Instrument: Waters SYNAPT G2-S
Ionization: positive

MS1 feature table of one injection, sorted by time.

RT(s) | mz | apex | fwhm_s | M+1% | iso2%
114 | 1101.725 | 2.9e3 | 56 | - | -
114 | 332.587 | 2.9e3 | 10 | - | -
114 | 677.456 | 2.5e3 | 12 | - | -
114 | 423.197 | 2.4e3 | 61 | - | -
114 | 985.709 | 2.3e3 | 29 | - | -
114 | 763.214 | 1.8e3 | 6 | - | -
114 | 860.667 | 1.7e3 | 7 | - | -
115 | 250.191 | 4.1e3 | 5 | - | -
115 | 753.224 | 3.8e3 | 5 | - | -
115 | 413.264 | 3.7e3 | 26 | - | -
115 | 164.129 | 2.6e3 | 5 | - | -
115 | 781.264 | 2.6e3 | 4 | - | -
115 | 897.587 | 2.5e3 | 11 | - | -
115 | 655.377 | 2.3e3 | 18 | - | -
115 | 332.727 | 2.2e3 | 18 | - | -
115 | 761.386 | 2.2e3 | 7 | - | -
115 | 357.239 | 1.9e3 | 4 | - | -
115 | 370.430 | 1.8e3 | 27 | - | -
116 | 312.362 | 4.8e3 | 35 | - | -
116 | 402.407 | 4.5e3 | 64 | - | -
116 | 1001.203 | 2.7e3 | 18 | - | -
116 | 1045.543 | 2.7e3 | 29 | - | -
116 | 233.078 | 2.4e3 | 58 | - | -
116 | 567.327 | 2.4e3 | 37 | - | -
116 | 332.461 | 2.3e3 | 6 | - | -
116 | 663.440 | 2.1e3 | 7 | - | -
116 | 389.250 | 1.9e3 | 19 | - | -
117 | 453.208 | 5.2e3 | 81 | - | -
117 | 497.233 | 4.1e3 | 81 | - | -
117 | 485.357 | 3.0e3 | 52 | - | -
117 | 766.512 | 1.9e3 | 4 | - | -
118 | 409.182 | 6.2e3 | 81 | - | -
118 | 925.618 | 3.3e3 | 60 | - | -
118 | 332.972 | 2.1e3 | 13 | - | -
119 | 1001.518 | 2.8e3 | 51 | - | -
119 | 511.249 | 1.5e3 | 12 | - | -
120 | 754.212 | 3.3e3 | 45 | - | -
120 | 693.338 | 2.2e3 | 22 | - | -
120 | 1017.527 | 1.7e3 | 10 | - | -
120 | 914.468 | 1.6e3 | 16 | - | -
